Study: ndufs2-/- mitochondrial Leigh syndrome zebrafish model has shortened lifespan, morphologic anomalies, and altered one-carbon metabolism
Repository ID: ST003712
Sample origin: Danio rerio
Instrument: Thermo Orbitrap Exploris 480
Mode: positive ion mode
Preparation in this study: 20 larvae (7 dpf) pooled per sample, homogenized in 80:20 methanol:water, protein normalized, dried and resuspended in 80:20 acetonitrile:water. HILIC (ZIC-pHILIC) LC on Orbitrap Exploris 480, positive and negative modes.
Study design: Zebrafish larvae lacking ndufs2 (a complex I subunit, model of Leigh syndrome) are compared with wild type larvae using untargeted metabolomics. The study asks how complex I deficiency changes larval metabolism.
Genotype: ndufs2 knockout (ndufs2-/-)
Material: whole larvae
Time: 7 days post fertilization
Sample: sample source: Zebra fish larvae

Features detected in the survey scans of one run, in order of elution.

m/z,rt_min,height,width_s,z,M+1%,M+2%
108.012,7.67,7.8e5,8,-,-,-
876.112,7.67,7.7e5,6,-,-,-
160.108,7.67,7.4e5,11,-,-,-
872.171,7.67,7.2e5,7,1,29,31
997.186,7.67,6.6e5,6,-,-,-
274.093,7.67,6.5e5,8,-,-,-
628.077,7.67,4.9e5,7,-,-,-
189.087,7.67,4.2e5,10,-,-,-
485.072,7.67,3.9e5,6,-,-,-
92.017,7.67,3.9e5,7,-,-,-
292.103,7.67,3.7e5,10,-,-,-
774.082,7.67,3.5e5,11,-,-,-
610.086,7.67,3.1e5,6,-,-,-
465.100,7.67,2.9e5,6,-,-,-
199.072,7.67,2.8e5,14,-,-,-
374.240,7.67,2.5e5,17,-,-,-
749.151,7.67,2.2e5,6,-,-,-
1039.082,7.67,2.1e5,11,-,-,-
1148.123,7.67,2.1e5,9,-,-,-
1031.181,7.67,2.1e5,10,-,-,-
179.064,7.67,1.6e5,10,-,-,-
398.021,7.67,1.5e5,11,-,-,-
648.063,7.67,1.3e5,8,-,-,-
127.022,7.69,1.3e6,7,-,-,-
751.096,7.69,1.2e6,7,-,-,-
523.049,7.69,1.0e6,11,-,-,-
398.034,7.69,8.5e5,10,-,-,-
127.019,7.69,6.7e5,10,-,-,-
167.049,7.69,6.5e5,10,-,-,-
503.063,7.69,6.5e5,6,-,-,-
775.074,7.69,5.8e5,13,-,-,-
1143.168,7.69,5.7e5,7,1,26,-
260.172,7.69,5.7e5,16,-,-,-
163.978,7.69,4.8e5,14,-,-,-
174.088,7.69,4.4e5,11,-,-,-
185.059,7.69,4.1e5,10,-,-,-
1018.153,7.69,3.8e5,6,-,-,-
252.036,7.69,3.6e5,6,-,-,-
1001.126,7.69,3.6e5,7,-,-,-
753.092,7.69,3.2e5,6,-,-,-
1122.200,7.69,3.0e5,6,-,-,-
337.012,7.69,2.9e5,13,-,-,-
225.087,7.69,2.9e5,10,-,-,-
247.129,7.69,2.2e5,17,-,-,-
556.262,7.69,1.9e5,16,-,-,-
1025.105,7.69,1.5e5,8,-,-,-
252.034,7.69,1.4e5,6,-,-,-
230.045,7.69,1.4e5,7,-,-,-
339.007,7.69,1.2e5,11,-,-,-
707.708,7.72,8.2e5,17,3,75,-
156.075,7.72,7.1e5,9,-,-,-
1023.109,7.72,5.7e5,10,-,-,-
148.097,7.72,2.3e5,61,-,-,-
525.044,7.72,1.8e5,10,-,-,-
914.068,7.72,1.6e5,6,-,-,-
647.136,7.74,1.1e6,9,-,-,-
897.166,7.74,1.0e6,6,-,-,-
772.151,7.74,8.9e5,9,-,-,-
147.073,7.74,6.3e5,6,-,-,-
1022.181,7.74,5.3e5,7,-,-,-
251.141,7.74,4.5e5,13,-,-,-
524.117,7.74,3.0e5,7,-,-,-
774.147,7.74,2.9e5,6,-,-,-
147.074,7.74,2.7e5,6,-,-,-
789.052,7.74,2.6e5,11,-,-,-
272.091,7.74,2.0e5,7,-,-,-
1164.097,7.74,1.3e5,8,-,-,-
367.151,7.76,1.2e6,13,1,24,-
377.204,7.76,2.6e5,10,-,-,-
794.133,7.76,2.4e5,6,-,-,-
201.016,7.76,2.2e5,10,-,-,-
259.129,7.76,2.1e5,13,-,-,-
190.083,7.76,1.3e5,10,-,-,-
419.089,7.76,1.3e5,11,-,-,-
159.113,7.76,1.3e5,31,-,-,-
847.443,7.76,9.8e4,9,-,-,-
150.066,7.76,9.3e4,10,-,-,-
148.074,7.79,1.7e6,10,1,8,-
171.077,7.79,6.5e5,11,-,-,-
170.058,7.79,6.1e5,6,-,-,-
795.060,7.79,3.3e5,7,-,-,-
1039.162,7.79,3.0e5,7,-,-,-
293.146,7.79,2.8e5,11,-,-,-
811.034,7.79,2.5e5,13,-,-,-
150.059,7.79,2.3e5,20,-,-,-
544.103,7.79,2.1e5,7,-,-,-
543.176,7.79,1.8e5,7,-,-,-
300.202,7.79,8.7e4,10,-,-,-
205.130,7.81,1.4e6,14,-,-,-
385.727,7.81,7.3e5,17,2,51,-
914.148,7.81,6.7e5,9,1,23,-
789.132,7.81,6.5e5,10,1,32,-
168.044,7.81,4.2e5,10,-,-,-
1061.144,7.81,1.6e5,7,-,-,-
343.165,7.81,1.5e5,9,-,-,-
827.088,7.81,1.1e5,13,-,-,-
204.087,7.81,1.0e5,14,-,-,-
229.067,7.81,1.0e5,7,-,-,-
542.069,7.84,1.5e6,11,1,17,-
264.120,7.84,9.4e5,11,-,-,-
